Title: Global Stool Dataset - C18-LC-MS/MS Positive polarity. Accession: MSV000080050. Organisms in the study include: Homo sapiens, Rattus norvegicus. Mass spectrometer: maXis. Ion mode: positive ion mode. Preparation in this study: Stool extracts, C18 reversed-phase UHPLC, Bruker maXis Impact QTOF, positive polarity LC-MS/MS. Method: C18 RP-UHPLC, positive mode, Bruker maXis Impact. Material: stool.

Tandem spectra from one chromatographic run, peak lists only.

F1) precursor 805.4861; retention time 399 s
# 质荷比 | 相对强度
148.1120 | 28
165.1398 | 8
180.1023 | 100
181.1059 | 17
209.1274 | 35
293.1868 | 8
305.1855 | 51
306.1893 | 13
388.2225 | 19
501.3084 | 16
502.3035 | 8
513.3070 | 99
514.3096 | 35
515.3109 | 10

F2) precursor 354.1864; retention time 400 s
# 质荷比 | 相对强度
126.0913 | 86
143.0865 | 32
150.0907 | 51
285.1580 | 34
290.1033 | 100
291.1036 | 32
307.1447 | 28
323.1387 | 48
324.1463 | 42
325.1499 | 52
326.1580 | 28
344.1730 | 44
345.1791 | 78
346.1848 | 29

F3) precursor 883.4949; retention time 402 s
# 质荷比 | 相对强度
180.1021 | 26
301.1507 | 13
303.1718 | 17
343.1646 | 17
466.2321 | 45
468.2496 | 28
591.3164 | 15
593.3362 | 24
595.3439 | 12
758.4142 | 22
759.4183 | 25
760.4238 | 12
881.4761 | 41
883.4947 | 100

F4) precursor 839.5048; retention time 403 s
# 质荷比 | 相对强度
180.1019 | 61
194.1172 | 40
298.1674 | 29
420.2274 | 30
422.2460 | 50
423.2512 | 41
521.3070 | 26
545.3117 | 100
546.3149 | 77
547.3286 | 55
590.3482 | 37
715.4278 | 26
837.4931 | 54
839.5036 | 69

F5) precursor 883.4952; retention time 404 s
# 质荷比 | 相对强度
180.1017 | 40
305.1894 | 21
343.1649 | 24
466.2338 | 33
467.2357 | 25
468.2533 | 32
591.3187 | 22
593.3317 | 28
595.3543 | 22
756.3952 | 25
758.4141 | 26
759.4227 | 25
881.4780 | 75
883.5002 | 100

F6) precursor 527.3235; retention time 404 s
# 质荷比 | 相对强度
131.0838 | 22
149.0960 | 20
150.0913 | 20
168.1007 | 26
180.1020 | 59
255.1473 | 22
342.2187 | 100
343.2203 | 36
384.2302 | 57
385.2304 | 23
402.2384 | 44
440.2643 | 19
467.3010 | 41
527.3282 | 44

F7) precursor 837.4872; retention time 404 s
# 质荷比 | 相对强度
180.1016 | 86
194.1187 | 18
420.2302 | 27
423.2501 | 24
543.2921 | 27
545.3114 | 100
546.3107 | 18
547.3267 | 31
548.3292 | 18
590.3428 | 28
595.3483 | 31
715.4272 | 18
835.4650 | 31
837.4904 | 36

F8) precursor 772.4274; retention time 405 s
# 质荷比 | 相对强度
126.0915 | 11
180.1009 | 28
206.0803 | 13
303.1710 | 20
305.1871 | 14
352.1472 | 9
357.1805 | 22
470.2681 | 11
482.2663 | 21
483.2686 | 10
595.3537 | 10
647.3433 | 42
648.3471 | 15
772.4257 | 100

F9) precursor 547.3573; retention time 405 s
# 质荷比 | 相对强度
150.0925 | 12
168.1020 | 14
177.0534 | 14
180.1008 | 34
253.1366 | 18
257.1357 | 11
295.2237 | 12
303.2056 | 11
422.2551 | 11
529.3520 | 14
531.3620 | 12
545.3463 | 53
545.4096 | 12
547.3592 | 100

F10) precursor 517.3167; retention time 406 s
# 质荷比 | 相对强度
126.0919 | 27
150.1352 | 27
151.0727 | 33
168.1026 | 43
175.1452 | 42
180.1021 | 64
191.0662 | 69
261.1417 | 37
291.1745 | 31
294.1286 | 27
500.3340 | 31
515.3084 | 30
515.3472 | 38
517.3140 | 100

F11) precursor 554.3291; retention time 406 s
# 质荷比 | 相对强度
108.0820 | 25
126.0903 | 52
168.1013 | 100
180.1007 | 72
259.1022 | 17
263.1373 | 19
275.1752 | 18
277.1411 | 20
293.1859 | 33
297.1654 | 26
345.1902 | 21
551.3422 | 22
551.3858 | 18
554.3340 | 24

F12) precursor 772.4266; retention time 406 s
# 质荷比 | 相对强度
180.1011 | 27
293.1825 | 8
303.1689 | 10
357.1783 | 12
358.1870 | 10
359.1851 | 8
470.2598 | 7
482.2652 | 13
483.2720 | 6
484.2751 | 7
647.3405 | 40
648.3471 | 13
649.3538 | 9
772.4272 | 100
